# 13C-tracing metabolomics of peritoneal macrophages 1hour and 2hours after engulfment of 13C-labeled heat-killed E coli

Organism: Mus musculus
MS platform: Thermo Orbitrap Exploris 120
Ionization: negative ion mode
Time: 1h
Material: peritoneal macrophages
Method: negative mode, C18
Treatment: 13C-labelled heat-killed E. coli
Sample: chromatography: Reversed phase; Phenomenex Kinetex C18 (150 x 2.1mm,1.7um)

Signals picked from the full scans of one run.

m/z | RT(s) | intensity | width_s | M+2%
633.529 | 160 | 2.8e5 | 2 | -
339.210 | 160 | 2.7e5 | 1 | -
448.187 | 160 | 2.0e5 | 4 | -
469.293 | 160 | 1.8e5 | 6 | -
338.237 | 160 | 1.8e5 | 12 | -
91.816 | 160 | 1.5e5 | 3 | -
173.046 | 160 | 1.5e5 | 4 | -
681.548 | 160 | 1.3e5 | 4 | -
353.200 | 160 | 8.6e4 | 2 | -
686.972 | 160 | 1.6e5 | 8 | -
80.002 | 160 | 1.2e5 | 9 | -
278.055 | 160 | 1.1e5 | 2 | -
341.206 | 160 | 1.0e5 | 2 | -
382.263 | 160 | 9.9e4 | 7 | -
447.244 | 160 | 2.1e5 | 7 | -
831.966 | 160 | 1.4e5 | 4 | -
823.644 | 160 | 1.2e5 | 4 | -
707.487 | 161 | 2.0e5 | 2 | -
341.044 | 161 | 1.4e5 | 5 | -
149.995 | 161 | 1.2e5 | 8 | -
127.341 | 161 | 1.2e5 | 2 | -
339.231 | 161 | 2.3e5 | 10 | -
127.001 | 161 | 1.4e5 | 4 | -
199.007 | 161 | 1.3e5 | 3 | -
125.899 | 161 | 9.7e4 | 11 | -
329.249 | 161 | 3.4e5 | 2 | -
254.221 | 161 | 3.2e5 | 3 | -
91.317 | 161 | 3.0e5 | 3 | -
299.259 | 161 | 2.3e5 | 4 | -
596.348 | 161 | 2.1e5 | 2 | -
465.085 | 161 | 1.9e5 | 2 | -
160.937 | 161 | 1.6e5 | 2 | -
871.691 | 161 | 1.5e5 | 11 | -
575.248 | 161 | 1.4e5 | 12 | -
297.244 | 161 | 1.3e5 | 2 | -
711.980 | 161 | 1.3e5 | 7 | -
75.009 | 161 | 1.3e5 | 3 | -
467.081 | 161 | 1.1e5 | 1 | -
91.816 | 161 | 1.1e5 | 2 | -
761.517 | 161 | 3.5e5 | 18 | -
248.582 | 161 | 1.8e5 | 5 | -
685.463 | 161 | 1.7e5 | 9 | -
418.344 | 161 | 1.4e5 | 4 | -
405.286 | 161 | 1.2e5 | 7 | -
501.229 | 161 | 1.0e5 | 3 | -
160.911 | 161 | 1.0e5 | 2 | -
353.031 | 161 | 9.6e4 | 2 | -
335.236 | 162 | 1.6e5 | 4 | -
393.278 | 162 | 9.8e4 | 4 | -
121.016 | 162 | 1.1e5 | 5 | -
116.925 | 162 | 3.1e5 | 3 | -
647.466 | 162 | 2.0e5 | 6 | -
471.274 | 162 | 1.8e5 | 30 | -
375.278 | 162 | 1.7e5 | 7 | -
752.589 | 162 | 1.5e5 | 6 | -
758.498 | 162 | 1.5e5 | 1 | -
704.569 | 162 | 1.3e5 | 5 | -
240.077 | 162 | 1.0e5 | 3 | -
278.055 | 162 | 9.8e4 | 1 | -
365.298 | 162 | 8.8e4 | 2 | -
765.527 | 162 | 8.2e4 | 4 | -
773.633 | 162 | 8.0e4 | 1 | -
871.570 | 163 | 5.2e5 | 3 | 17
791.542 | 163 | 1.1e5 | 2 | -
171.103 | 163 | 1.1e5 | 1 | -
531.306 | 163 | 1.0e5 | 2 | -
583.513 | 163 | 5.0e5 | 4 | -
740.538 | 163 | 1.8e5 | 5 | -
661.376 | 163 | 1.4e5 | 7 | -
125.900 | 163 | 1.3e5 | 6 | -
135.902 | 163 | 1.1e5 | 7 | -
256.236 | 163 | 1.6e5 | 3 | -
66.010 | 163 | 1.7e5 | 8 | -
721.966 | 163 | 1.3e5 | 2 | -
441.278 | 163 | 1.2e5 | 2 | -
466.311 | 163 | 1.1e5 | 5 | -
450.297 | 163 | 9.8e4 | 2 | -
411.348 | 163 | 9.3e4 | 1 | -
598.370 | 163 | 7.7e4 | 4 | -
673.481 | 164 | 2.4e5 | 19 | -
509.386 | 164 | 2.3e5 | 3 | -
790.539 | 164 | 1.9e5 | 2 | -
480.310 | 164 | 5.7e5 | 5 | -
72.993 | 164 | 1.8e5 | 21 | -
80.975 | 164 | 1.6e5 | 3 | -
795.532 | 164 | 1.4e5 | 5 | -
817.579 | 164 | 1.2e5 | 2 | -
844.607 | 164 | 1.1e5 | 5 | -
82.972 | 164 | 1.1e5 | 1 | -
700.484 | 164 | 1.0e5 | 3 | -
447.245 | 164 | 2.1e5 | 6 | -
681.553 | 164 | 1.8e5 | 4 | -
781.572 | 164 | 1.7e5 | 20 | -
758.526 | 164 | 1.3e5 | 2 | -
521.397 | 164 | 1.2e5 | 4 | -
403.289 | 164 | 1.1e5 | 3 | -
83.025 | 164 | 3.4e5 | 2 | -
849.644 | 164 | 2.3e5 | 10 | -
207.106 | 164 | 1.1e5 | 3 | -
775.548 | 164 | 9.8e4 | 5 | -
505.206 | 165 | 3.5e5 | 6 | -
409.291 | 165 | 3.1e5 | 44 | -
674.467 | 165 | 9.2e4 | 2 | -
455.268 | 165 | 8.3e4 | 4 | -
609.528 | 165 | 5.0e5 | 2 | -
821.554 | 165 | 2.3e5 | 3 | -
146.997 | 165 | 2.3e5 | 8 | -
819.496 | 165 | 1.9e5 | 13 | -
351.231 | 165 | 1.9e5 | 15 | -
842.592 | 165 | 1.4e5 | 6 | -
539.390 | 165 | 1.4e5 | 11 | -
91.816 | 165 | 1.2e5 | 5 | -
845.633 | 165 | 1.0e5 | 5 | -
65.482 | 165 | 8.9e4 | 3 | -
513.303 | 165 | 8.6e4 | 4 | -
311.981 | 165 | 8.6e4 | 2 | -
99.926 | 165 | 4.5e5 | 11 | -
365.284 | 165 | 2.6e5 | 2 | -
437.305 | 165 | 1.6e5 | 14 | -
746.513 | 165 | 1.3e5 | 4 | -
178.067 | 165 | 1.1e5 | 2 | -
337.205 | 165 | 1.1e5 | 2 | -
448.187 | 165 | 9.1e4 | 2 | -
313.165 | 165 | 8.1e4 | 2 | -
91.317 | 165 | 3.2e5 | 2 | -
673.965 | 165 | 2.9e5 | 1 | -
847.570 | 165 | 2.4e5 | 3 | -
767.617 | 165 | 2.2e5 | 2 | -
680.471 | 165 | 1.7e5 | 5 | -
451.292 | 165 | 1.6e5 | 8 | -
127.341 | 165 | 1.3e5 | 3 | -
331.284 | 165 | 1.3e5 | 3 | -
168.989 | 165 | 1.1e5 | 5 | -
411.288 | 165 | 9.7e4 | 3 | -
369.269 | 166 | 6.4e5 | 8 | -
766.613 | 166 | 1.7e5 | 2 | -
338.237 | 166 | 1.6e5 | 7 | -
685.965 | 166 | 1.6e5 | 2 | -
91.567 | 166 | 8.9e4 | 6 | -
92.928 | 166 | 4.7e5 | 13 | -
571.513 | 166 | 3.6e5 | 3 | -
769.623 | 166 | 2.5e5 | 2 | -
772.633 | 166 | 2.0e5 | 2 | -
724.520 | 166 | 1.7e5 | 3 | -
344.170 | 166 | 1.5e5 | 3 | -
610.532 | 166 | 1.4e5 | 2 | -
688.581 | 166 | 1.3e5 | 10 | -
396.296 | 166 | 1.3e5 | 2 | -
91.816 | 166 | 1.1e5 | 3 | -
140.986 | 166 | 1.1e5 | 5 | -
160.868 | 166 | 1.0e5 | 5 | -
199.007 | 166 | 1.0e5 | 4 | -
93.824 | 166 | 7.8e4 | 5 | -
337.019 | 166 | 6.6e4 | 2 | -
442.267 | 166 | 5.5e5 | 20 | -
365.289 | 166 | 1.7e5 | 18 | -
128.035 | 166 | 1.6e5 | 4 | -
817.580 | 166 | 1.5e5 | 7 | -
831.966 | 166 | 1.5e5 | 3 | -
820.545 | 166 | 1.2e5 | 6 | -
148.994 | 166 | 8.2e4 | 4 | -
160.937 | 167 | 1.6e5 | 6 | -
518.281 | 167 | 1.5e5 | 18 | -
680.973 | 167 | 1.2e5 | 6 | -
439.301 | 167 | 1.1e5 | 7 | -
417.172 | 167 | 1.1e5 | 2 | -
612.387 | 167 | 1.0e5 | 2 | -
698.973 | 167 | 2.0e5 | 5 | -
649.519 | 167 | 1.2e5 | 3 | -
366.252 | 167 | 1.2e5 | 4 | -
341.181 | 167 | 1.1e5 | 8 | -
721.502 | 167 | 7.9e4 | 2 | -
687.478 | 167 | 1.6e5 | 5 | -
91.317 | 167 | 3.0e5 | 3 | -
535.414 | 167 | 3.0e5 | 2 | -
571.112 | 167 | 2.9e5 | 1 | 45
248.973 | 167 | 1.6e5 | 12 | -
353.032 | 167 | 1.5e5 | 15 | -
823.645 | 167 | 1.4e5 | 5 | -
448.187 | 167 | 1.3e5 | 1 | -
284.268 | 167 | 1.3e5 | 3 | -
741.504 | 167 | 1.0e5 | 2 | -
714.508 | 168 | 2.9e5 | 18 | -
391.262 | 168 | 2.3e5 | 2 | -
214.859 | 168 | 9.8e4 | 4 | -
844.563 | 168 | 8.4e4 | 4 | -
501.248 | 168 | 8.1e4 | 2 | -
874.491 | 168 | 7.7e4 | 4 | -
790.557 | 168 | 9.3e4 | 2 | -
227.202 | 168 | 7.3e4 | 2 | -
311.296 | 168 | 4.6e5 | 4 | -
842.547 | 168 | 1.2e5 | 5 | -
754.552 | 168 | 1.1e5 | 5 | -
701.538 | 168 | 9.0e4 | 4 | -
158.937 | 168 | 9.6e4 | 3 | -
889.572 | 169 | 1.6e5 | 3 | -
174.887 | 169 | 1.0e5 | 3 | -
571.513 | 169 | 6.4e5 | 2 | -
337.205 | 169 | 1.9e5 | 2 | -
398.258 | 169 | 1.4e5 | 12 | -
309.174 | 169 | 1.3e5 | 24 | -
312.299 | 169 | 1.2e5 | 2 | -
573.322 | 169 | 1.1e5 | 2 | -
641.591 | 169 | 1.1e5 | 4 | -
417.172 | 169 | 9.5e4 | 2 | -
367.248 | 169 | 2.7e5 | 3 | -
740.500 | 169 | 1.9e5 | 7 | -
602.358 | 169 | 1.6e5 | 12 | -
725.532 | 169 | 1.6e5 | 4 | -
481.302 | 169 | 1.5e5 | 2 | -
149.995 | 169 | 1.4e5 | 7 | -
365.235 | 169 | 1.3e5 | 11 | -
539.326 | 169 | 1.1e5 | 9 | -
178.067 | 169 | 1.1e5 | 3 | -
832.468 | 169 | 9.8e4 | 2 | -
808.504 | 169 | 7.7e4 | 2 | -
483.328 | 170 | 2.8e5 | 14 | -
91.816 | 170 | 1.3e5 | 2 | -
169.834 | 170 | 1.2e5 | 25 | -
719.487 | 170 | 1.0e5 | 4 | -
845.632 | 170 | 9.8e4 | 5 | -
715.609 | 170 | 6.9e4 | 2 | -
367.246 | 170 | 4.2e5 | 6 | -
613.560 | 170 | 1.4e5 | 10 | -
700.484 | 170 | 1.3e5 | 2 | -
389.332 | 170 | 1.2e5 | 5 | -
344.170 | 170 | 9.8e4 | 4 | -
822.651 | 170 | 9.5e4 | 2 | -
367.216 | 170 | 9.0e4 | 1 | -
65.482 | 170 | 6.6e4 | 2 | -
160.937 | 170 | 1.6e5 | 4 | -
365.284 | 170 | 2.4e5 | 4 | -
305.249 | 170 | 2.1e5 | 2 | -
685.965 | 170 | 1.4e5 | 3 | -
847.570 | 170 | 1.3e5 | 4 | -
687.981 | 170 | 1.3e5 | 2 | -
527.254 | 170 | 1.3e5 | 5 | -
795.532 | 170 | 1.1e5 | 6 | -
797.533 | 171 | 1.8e5 | 3 | -
701.476 | 171 | 1.7e5 | 10 | -
821.629 | 171 | 1.6e5 | 2 | -
160.868 | 171 | 1.2e5 | 4 | -
762.528 | 171 | 8.9e4 | 5 | -
327.180 | 171 | 8.7e4 | 2 | -
420.154 | 171 | 2.6e5 | 10 | -
180.034 | 171 | 1.5e5 | 6 | -
199.007 | 171 | 1.2e5 | 3 | -
100.934 | 171 | 1.1e5 | 16 | -
688.581 | 171 | 9.7e4 | 2 | -
144.041 | 171 | 8.9e4 | 2 | -
127.341 | 171 | 1.4e5 | 7 | -
539.391 | 171 | 1.1e5 | 3 | -
649.518 | 171 | 1.1e5 | 3 | -
366.252 | 171 | 1.0e5 | 3 | -
375.278 | 171 | 9.3e4 | 4 | -
379.082 | 171 | 7.3e4 | 1 | -
353.200 | 172 | 9.9e4 | 1 | -
768.549 | 172 | 8.0e4 | 1 | -
389.294 | 172 | 3.6e5 | 12 | -
768.513 | 172 | 1.6e5 | 20 | -
97.328 | 172 | 1.5e5 | 4 | -
341.044 | 172 | 1.4e5 | 10 | -
575.249 | 172 | 1.3e5 | 3 | -
775.548 | 172 | 1.3e5 | 6 | -
753.552 | 172 | 1.2e5 | 3 | -
125.900 | 172 | 1.1e5 | 5 | -
530.302 | 172 | 9.2e4 | 1 | -
509.342 | 172 | 2.3e5 | 8 | -
315.254 | 172 | 1.6e5 | 1 | -
519.258 | 172 | 1.4e5 | 11 | -
117.932 | 172 | 1.4e5 | 12 | -
80.280 | 172 | 1.3e5 | 6 | -
790.559 | 172 | 9.1e4 | 2 | -
504.212 | 172 | 9.1e4 | 4 | -
91.816 | 172 | 1.2e5 | 4 | -
128.035 | 172 | 1.1e5 | 2 | -
443.268 | 172 | 1.1e5 | 5 | -
140.986 | 172 | 9.6e4 | 8 | -
741.505 | 172 | 8.8e4 | 2 | -
740.521 | 173 | 1.5e5 | 4 | -
411.288 | 173 | 1.2e5 | 8 | -
685.965 | 173 | 1.2e5 | 2 | -
151.874 | 173 | 9.3e4 | 5 | -
759.508 | 173 | 9.2e4 | 2 | -
91.317 | 173 | 2.9e5 | 4 | -
832.467 | 173 | 1.2e5 | 3 | -
850.647 | 173 | 1.2e5 | 9 | -
448.187 | 173 | 1.2e5 | 5 | -
699.497 | 173 | 1.1e5 | 7 | -
782.565 | 173 | 1.1e5 | 2 | -
762.585 | 173 | 1.0e5 | 4 | -
347.262 | 173 | 8.9e4 | 4 | -
703.600 | 173 | 5.8e4 | 2 | -
365.277 | 173 | 5.8e5 | 15 | -
820.544 | 173 | 1.5e5 | 2 | -
538.396 | 173 | 1.2e5 | 3 | -
174.887 | 173 | 9.3e4 | 2 | -
160.937 | 174 | 1.8e5 | 3 | -
847.444 | 174 | 1.7e5 | 2 | -
344.170 | 174 | 1.6e5 | 3 | -
617.482 | 174 | 1.4e5 | 6 | -
121.016 | 174 | 1.2e5 | 13 | -
75.009 | 174 | 9.3e4 | 4 | -
413.231 | 174 | 9.0e4 | 5 | -
464.315 | 174 | 5.3e5 | 5 | -
83.058 | 174 | 2.6e5 | 3 | -
603.352 | 174 | 1.7e5 | 11 | -
127.341 | 174 | 1.5e5 | 3 | -
451.291 | 174 | 1.0e5 | 3 | -
501.230 | 174 | 9.6e4 | 9 | -
430.216 | 174 | 9.5e4 | 6 | -
80.391 | 174 | 5.8e4 | 3 | -
91.317 | 174 | 3.0e5 | 4 | -
750.526 | 174 | 1.6e5 | 2 | -
797.556 | 174 | 1.1e5 | 3 | -
564.250 | 174 | 9.7e4 | 2 | -
674.484 | 174 | 9.1e4 | 2 | -
366.221 | 174 | 8.4e4 | 1 | -
471.263 | 174 | 7.7e4 | 3 | -
530.301 | 174 | 7.2e4 | 1 | -
277.058 | 174 | 6.8e4 | 2 | -
348.093 | 174 | 6.0e4 | 2 | -
392.317 | 175 | 1.6e5 | 10 | -
521.387 | 175 | 9.7e4 | 4 | -
685.464 | 175 | 9.5e4 | 3 | -
667.314 | 175 | 1.3e5 | 5 | -
687.478 | 175 | 1.2e5 | 2 | -
299.045 | 175 | 9.6e4 | 4 | -
516.956 | 175 | 9.1e4 | 4 | -
423.145 | 175 | 8.2e4 | 4 | -
398.258 | 175 | 7.8e4 | 2 | -
345.175 | 175 | 7.5e4 | 2 | -
395.293 | 175 | 3.7e5 | 63 | -
367.246 | 175 | 3.1e5 | 22 | -
465.318 | 175 | 1.6e5 | 5 | -
160.937 | 175 | 1.5e5 | 2 | -
185.075 | 175 | 8.7e4 | 4 | -
332.174 | 175 | 6.4e4 | 2 | -
281.129 | 175 | 9.6e4 | 5 | -
369.240 | 175 | 8.3e4 | 1 | -
538.378 | 175 | 8.3e4 | 4 | -
331.264 | 176 | 2.6e5 | 1 | -
267.233 | 176 | 2.3e5 | 2 | -
97.328 | 176 | 1.4e5 | 2 | -
509.330 | 176 | 1.4e5 | 2 | -
306.201 | 176 | 1.3e5 | 4 | -
331.284 | 176 | 1.2e5 | 7 | -
790.539 | 176 | 1.2e5 | 3 | -
148.994 | 176 | 1.1e5 | 2 | -
613.560 | 176 | 9.5e4 | 2 | -
187.061 | 176 | 6.5e4 | 2 | -
469.293 | 176 | 5.9e4 | 2 | -
740.522 | 176 | 1.5e5 | 12 | -
147.019 | 176 | 1.3e5 | 5 | -
125.900 | 177 | 1.1e5 | 5 | -
738.521 | 177 | 9.3e4 | 2 | -
112.015 | 177 | 9.1e4 | 2 | -
469.283 | 177 | 8.2e4 | 2 | -
315.254 | 177 | 7.9e4 | 3 | -
311.981 | 177 | 7.6e4 | 3 | -
160.937 | 177 | 2.3e5 | 2 | -
504.211 | 177 | 1.2e5 | 3 | -
820.543 | 177 | 1.1e5 | 6 | -
458.261 | 177 | 1.1e5 | 8 | -
825.581 | 177 | 6.6e4 | 1 | -
99.926 | 177 | 3.6e5 | 6 | -
365.284 | 177 | 2.8e5 | 30 | -
701.539 | 177 | 1.4e5 | 2 | -
127.341 | 177 | 1.4e5 | 4 | -
268.059 | 177 | 1.4e5 | 8 | -
146.997 | 177 | 2.4e5 | 26 | -
97.328 | 177 | 1.3e5 | 8 | -
407.060 | 177 | 9.9e4 | 2 | -
148.994 | 177 | 9.8e4 | 4 | -
712.487 | 178 | 1.3e5 | 5 | -
337.018 | 178 | 1.2e5 | 2 | -
726.544 | 178 | 8.5e4 | 2 | -
795.532 | 178 | 8.1e4 | 2 | -
420.154 | 178 | 2.9e5 | 3 | -
366.283 | 178 | 1.1e5 | 1 | -
798.560 | 178 | 9.4e4 | 3 | -
330.292 | 178 | 7.8e4 | 2 | -
741.526 | 178 | 6.4e4 | 2 | -
773.534 | 178 | 4.5e5 | 8 | -
125.900 | 178 | 1.3e5 | 1 | -
172.842 | 178 | 1.1e5 | 6 | -
398.258 | 178 | 8.4e4 | 5 | -
721.965 | 178 | 6.3e4 | 3 | -
766.516 | 178 | 5.8e5 | 21 | -
91.317 | 178 | 3.3e5 | 5 | -
822.439 | 178 | 2.9e5 | 12 | -
116.926 | 178 | 2.8e5 | 3 | -
389.293 | 178 | 2.8e5 | 10 | -
824.576 | 178 | 2.1e5 | 7 | -
335.021 | 178 | 2.0e5 | 19 | -
780.471 | 178 | 2.0e5 | 3 | -
654.442 | 178 | 2.0e5 | 6 | -
740.539 | 178 | 1.7e5 | 4 | -
127.341 | 178 | 1.6e5 | 2 | -
80.280 | 178 | 1.6e5 | 12 | -
